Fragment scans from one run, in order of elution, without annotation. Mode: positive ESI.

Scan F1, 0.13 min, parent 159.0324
| mass/charge | Abund |
| ---: | ---: |
| 98.9695 | 1000 |
| 54.9851 | 146 |
| 71.9500 | 127 |

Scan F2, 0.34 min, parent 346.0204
| mass/charge | Abund |
| ---: | ---: |
| 302.0125 | 1000 |
| 284.0046 | 645 |
| 115.1165 | 330 |
| 214.0382 | 305 |
| 258.0250 | 194 |
| 241.9946 | 182 |
| 196.0277 | 168 |
| 285.9824 | 156 |
| 327.9909 | 150 |
| 172.9779 | 137 |
| 240.0161 | 136 |
| 194.0139 | 131 |
| 256.0101 | 126 |
| 99.0863 | 102 |
| 141.0936 | 93 |
| 154.0201 | 88 |
| 299.9966 | 86 |
| 167.9993 | 77 |
| 198.0068 | 77 |
| 72.0781 | 76 |
| 212.0218 | 74 |
| 143.0043 | 71 |
| 124.9586 | 66 |
| 140.9895 | 64 |
| 113.1012 | 60 |
| 170.9991 | 56 |
| 126.9752 | 53 |
| 179.9968 | 51 |

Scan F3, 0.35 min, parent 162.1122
| mass/charge | Abund |
| ---: | ---: |
| 103.0333 | 1000 |
| 102.0859 | 662 |
| 85.0244 | 586 |
| 60.0800 | 556 |
| 58.0646 | 185 |
| 57.0309 | 150 |
| 59.0698 | 52 |
| 59.8933 | 42 |

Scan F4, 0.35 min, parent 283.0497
| mass/charge | Abund |
| ---: | ---: |
| 177.0433 | 1000 |
| 71.0395 | 352 |
| 88.0644 | 260 |
| 114.9618 | 193 |
| 241.0994 | 75 |
| 227.0868 | 73 |
| 105.0906 | 58 |
| 124.0426 | 54 |

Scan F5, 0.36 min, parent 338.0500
| mass/charge | Abund |
| ---: | ---: |
| 179.0405 | 1000 |
| 177.0431 | 887 |
| 71.0386 | 209 |
| 88.0646 | 197 |
| 285.0462 | 162 |
| 105.0905 | 71 |
| 232.0423 | 56 |
| 90.0616 | 55 |
| 73.0349 | 44 |

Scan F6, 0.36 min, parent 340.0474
| mass/charge | Abund |
| ---: | ---: |
| 179.0400 | 1000 |
| 177.0423 | 312 |
| 181.0374 | 297 |
| 71.0387 | 120 |
| 88.0652 | 99 |
| 287.0467 | 84 |
| 73.0363 | 55 |
| 90.0600 | 49 |
| 234.0394 | 46 |
| 232.0385 | 46 |

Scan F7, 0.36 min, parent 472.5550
| mass/charge | Abund |
| ---: | ---: |
| 396.9776 | 1000 |
| 256.8258 | 804 |
| 436.9391 | 787 |
| 326.1133 | 680 |
| 261.0100 | 608 |
| 436.9169 | 525 |
| 414.9740 | 511 |
| 258.8171 | 303 |
| 366.8931 | 240 |
| 173.0792 | 165 |

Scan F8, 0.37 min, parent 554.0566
| mass/charge | Abund |
| ---: | ---: |
| 112.8952 | 1000 |
| 270.8224 | 686 |
| 320.7198 | 448 |
| 459.8911 | 358 |
| 96.9233 | 328 |
| 246.7864 | 328 |
| 479.9367 | 274 |
| 471.9592 | 272 |
| 114.8914 | 262 |
| 421.9215 | 257 |
| 193.9973 | 232 |
| 352.8922 | 157 |
| 139.9126 | 148 |
| 288.7682 | 142 |
| 276.9130 | 139 |
| 268.8299 | 132 |
| 304.7432 | 109 |
| 294.8694 | 107 |
| 392.6688 | 83 |
| 392.7191 | 83 |
| 292.8851 | 71 |
| 207.0078 | 60 |
| 150.9791 | 51 |

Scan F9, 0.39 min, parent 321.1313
| mass/charge | Abund |
| ---: | ---: |
| 321.1325 | 1000 |
| 138.9377 | 151 |
| 140.9367 | 114 |
| 222.9867 | 53 |
| 220.9404 | 50 |
| 238.9112 | 47 |
| 112.8965 | 46 |
| 246.7829 | 36 |
| 98.9189 | 30 |
| 114.8925 | 29 |
| 222.9436 | 27 |
| 96.9222 | 14 |
| 285.0795 | 13 |
| 244.7836 | 12 |
| 238.8857 | 9 |
| 238.9244 | 9 |
| 104.9931 | 8 |

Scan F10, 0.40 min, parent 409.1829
| mass/charge | Abund |
| ---: | ---: |
| 409.1835 | 1000 |
| 310.8463 | 236 |
| 114.8937 | 109 |
| 112.8971 | 65 |
| 212.8703 | 61 |
| 136.9407 | 43 |
| 308.8496 | 34 |
| 210.8708 | 21 |
| 236.9171 | 18 |
| 234.9191 | 17 |
| 268.8284 | 14 |
| 266.9273 | 12 |
| 138.9370 | 11 |
| 212.9727 | 10 |
| 373.0040 | 10 |

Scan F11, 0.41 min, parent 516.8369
| mass/charge | Abund |
| ---: | ---: |
| 138.9381 | 1000 |
| 334.8936 | 979 |
| 236.9159 | 949 |
| 318.9227 | 542 |
| 140.9313 | 420 |
| 112.8962 | 404 |
| 278.9023 | 383 |
| 320.9064 | 359 |
| 320.9243 | 357 |
| 336.8964 | 351 |
| 292.8774 | 343 |
| 238.9127 | 310 |
| 136.9445 | 306 |
| 276.9019 | 303 |
| 114.8904 | 290 |
| 270.8336 | 281 |
| 418.8993 | 280 |
| 418.6844 | 261 |
| 360.7299 | 260 |
| 300.9319 | 253 |
| 220.9391 | 230 |
| 294.8847 | 219 |
| 222.9384 | 218 |
| 222.9840 | 190 |
| 418.8788 | 186 |
| 416.8996 | 186 |
| 234.9214 | 167 |
| 457.0475 | 156 |

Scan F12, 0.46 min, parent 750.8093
| mass/charge | Abund |
| ---: | ---: |
| 750.8192 | 1000 |
| 472.8530 | 601 |
| 292.8752 | 562 |
| 456.8828 | 376 |
| 316.9126 | 263 |
| 374.8910 | 238 |
| 234.9126 | 183 |
| 136.9412 | 171 |
| 652.8179 | 157 |
| 554.8702 | 145 |
| 300.9486 | 139 |
| 570.8493 | 132 |
| 112.8945 | 131 |
| 276.9013 | 121 |
| 554.8510 | 112 |
| 514.8652 | 112 |
| 570.8270 | 103 |
| 332.8892 | 90 |
| 570.8392 | 88 |
| 308.8446 | 87 |
| 488.8109 | 82 |
| 472.8835 | 80 |
| 652.7908 | 63 |
| 652.8513 | 61 |
| 218.9428 | 55 |
| 210.8742 | 54 |
| 398.9205 | 49 |
| 176.8714 | 49 |

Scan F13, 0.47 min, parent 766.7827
| mass/charge | Abund |
| ---: | ---: |
| 766.7825 | 1000 |
| 292.8744 | 481 |
| 570.8186 | 416 |
| 570.8446 | 404 |
| 488.8334 | 325 |
| 472.8507 | 320 |
| 668.7986 | 266 |
| 218.9451 | 239 |
| 586.8120 | 206 |
| 594.8781 | 197 |
| 308.8526 | 194 |
| 234.9127 | 180 |
| 136.9424 | 163 |
| 308.8368 | 155 |
| 668.8272 | 152 |
| 586.8029 | 142 |
| 176.8705 | 137 |
| 608.8799 | 109 |
| 332.8987 | 107 |
| 316.9078 | 105 |
| 414.9009 | 90 |
| 706.6522 | 78 |
| 112.8985 | 78 |
| 300.9404 | 76 |
| 488.8468 | 65 |
| 390.8491 | 58 |
| 316.9297 | 52 |
| 276.9017 | 49 |

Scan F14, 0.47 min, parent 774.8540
| mass/charge | Abund |
| ---: | ---: |
| 774.8497 | 1000 |
| 316.9193 | 670 |
| 496.8950 | 552 |
| 594.8694 | 523 |
| 578.9015 | 362 |
| 676.8832 | 361 |
| 218.9437 | 318 |
| 398.9237 | 298 |
| 234.9172 | 288 |
| 480.9317 | 256 |
| 610.8558 | 256 |
| 136.9418 | 215 |
| 300.9503 | 212 |
| 332.8979 | 169 |
| 512.8656 | 166 |
| 676.9811 | 139 |
| 480.9175 | 110 |
| 714.7641 | 107 |
| 578.9341 | 93 |
| 414.9070 | 82 |
| 692.8465 | 70 |
| 176.8761 | 67 |
| 614.7656 | 50 |
| 330.9479 | 49 |
| 578.7305 | 48 |
| 235.9754 | 41 |
| 414.8693 | 41 |
| 300.9399 | 35 |

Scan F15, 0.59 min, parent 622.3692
| mass/charge | Abund |
| ---: | ---: |
| 622.3695 | 1000 |
| 219.1734 | 847 |
| 387.1809 | 314 |
| 404.2055 | 233 |
| 415.2101 | 101 |
| 428.1336 | 56 |
| 432.2304 | 49 |

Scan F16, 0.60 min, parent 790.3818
| mass/charge | Abund |
| ---: | ---: |
| 387.1796 | 1000 |
| 404.2066 | 528 |
| 790.3792 | 205 |
| 267.1212 | 82 |
| 105.0701 | 75 |
| 415.2098 | 49 |
| 454.1690 | 48 |

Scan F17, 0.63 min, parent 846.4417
| mass/charge | Abund |
| ---: | ---: |
| 415.2103 | 1000 |
| 432.2370 | 403 |
| 846.4389 | 134 |
| 119.0860 | 133 |
| 281.1389 | 123 |
| 135.0809 | 54 |

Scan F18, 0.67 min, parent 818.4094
| mass/charge | Abund |
| ---: | ---: |
| 415.2115 | 1000 |
| 432.2373 | 487 |
| 387.1828 | 154 |
| 818.4108 | 151 |
| 119.0859 | 101 |
| 404.2083 | 71 |
| 281.1397 | 60 |

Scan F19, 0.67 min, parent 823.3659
| mass/charge | Abund |
| ---: | ---: |
| 437.1917 | 1000 |
| 409.1609 | 175 |
| 823.3624 | 165 |
| 453.1689 | 104 |

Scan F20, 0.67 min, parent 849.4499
| mass/charge | Abund |
| ---: | ---: |
| 416.2149 | 1000 |
| 417.2181 | 987 |
| 415.2121 | 517 |
| 433.2414 | 481 |
| 418.2212 | 468 |
| 849.4519 | 460 |
| 434.2445 | 415 |
| 435.2433 | 282 |
| 432.2362 | 254 |
| 119.0863 | 184 |
| 120.0894 | 87 |
| 281.1389 | 59 |
| 282.1407 | 49 |
| 135.0812 | 48 |

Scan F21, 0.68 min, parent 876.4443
| mass/charge | Abund |
| ---: | ---: |
| 445.2117 | 1000 |
| 415.2103 | 764 |
| 432.2386 | 374 |
| 194.1171 | 229 |
| 462.2743 | 133 |
| 461.2730 | 133 |
| 876.4419 | 125 |
| 119.0858 | 88 |
| 460.2718 | 87 |
| 859.4238 | 78 |
| 281.1390 | 56 |
| 437.1983 | 42 |

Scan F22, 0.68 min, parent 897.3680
| mass/charge | Abund |
| ---: | ---: |
| 453.1667 | 1000 |
| 483.1687 | 607 |
| 897.3745 | 138 |

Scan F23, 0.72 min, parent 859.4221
| mass/charge | Abund |
| ---: | ---: |
| 473.2650 | 1000 |
| 445.2424 | 592 |
| 445.2138 | 445 |
| 453.1656 | 316 |
| 194.1194 | 151 |
| 859.4114 | 109 |
| 455.1696 | 79 |
| 454.1721 | 61 |
| 437.1940 | 51 |
| 59.0624 | 46 |
| 445.1053 | 41 |

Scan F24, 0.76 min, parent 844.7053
| mass/charge | Abund |
| ---: | ---: |
| 415.2106 | 1000 |
| 432.2358 | 449 |
| 413.1950 | 189 |
| 430.2225 | 160 |
| 119.0861 | 106 |
| 281.1384 | 68 |
| 279.1228 | 54 |
| 460.2641 | 44 |

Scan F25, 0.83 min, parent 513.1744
| mass/charge | Abund |
| ---: | ---: |
| 513.1794 | 1000 |
| 453.1575 | 472 |
| 379.1088 | 122 |
| 319.0881 | 119 |
| 233.0497 | 53 |
| 471.1644 | 41 |
| 185.0106 | 29 |
| 289.0779 | 29 |
| 124.9914 | 24 |
| 259.0602 | 21 |
| 245.0391 | 21 |

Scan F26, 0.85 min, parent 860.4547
| mass/charge | Abund |
| ---: | ---: |
| 429.2268 | 1000 |
| 446.2545 | 580 |
| 415.2105 | 167 |
| 860.4569 | 141 |
| 119.0862 | 83 |
| 432.2386 | 53 |
| 133.1005 | 46 |

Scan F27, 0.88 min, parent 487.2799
| mass/charge | Abund |
| ---: | ---: |
| 487.2823 | 1000 |
| 59.0626 | 160 |
| 485.7418 | 16 |
| 195.0376 | 13 |
| 434.3842 | 10 |
| 119.0882 | 10 |
| 427.1486 | 10 |
| 105.0728 | 9 |
| 73.0804 | 8 |
| 427.0310 | 8 |

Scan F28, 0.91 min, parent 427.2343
| mass/charge | Abund |
| ---: | ---: |
| 427.2349 | 1000 |
| 59.0629 | 330 |
| 410.3153 | 78 |
| 284.1794 | 28 |
| 283.1724 | 19 |
| 363.3287 | 16 |
| 391.3171 | 15 |
| 410.2844 | 13 |
| 133.0851 | 13 |

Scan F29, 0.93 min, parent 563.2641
| mass/charge | Abund |
| ---: | ---: |
| 563.2645 | 1000 |
| 195.0362 | 238 |
| 59.0630 | 126 |
| 503.3076 | 42 |
| 116.9685 | 29 |
| 546.3680 | 29 |
| 459.1787 | 28 |
| 503.1313 | 15 |
| 561.4426 | 12 |

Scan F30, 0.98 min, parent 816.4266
| mass/charge | Abund |
| ---: | ---: |
| 415.2123 | 1000 |
| 251.1272 | 595 |
| 385.1988 | 429 |
| 432.2382 | 384 |
| 402.2300 | 283 |
| 119.0860 | 120 |
| 133.0642 | 103 |
| 281.1355 | 91 |
| 616.1806 | 72 |
| 474.2803 | 52 |
| 230.2447 | 49 |
| 616.1560 | 48 |
| 135.0810 | 42 |

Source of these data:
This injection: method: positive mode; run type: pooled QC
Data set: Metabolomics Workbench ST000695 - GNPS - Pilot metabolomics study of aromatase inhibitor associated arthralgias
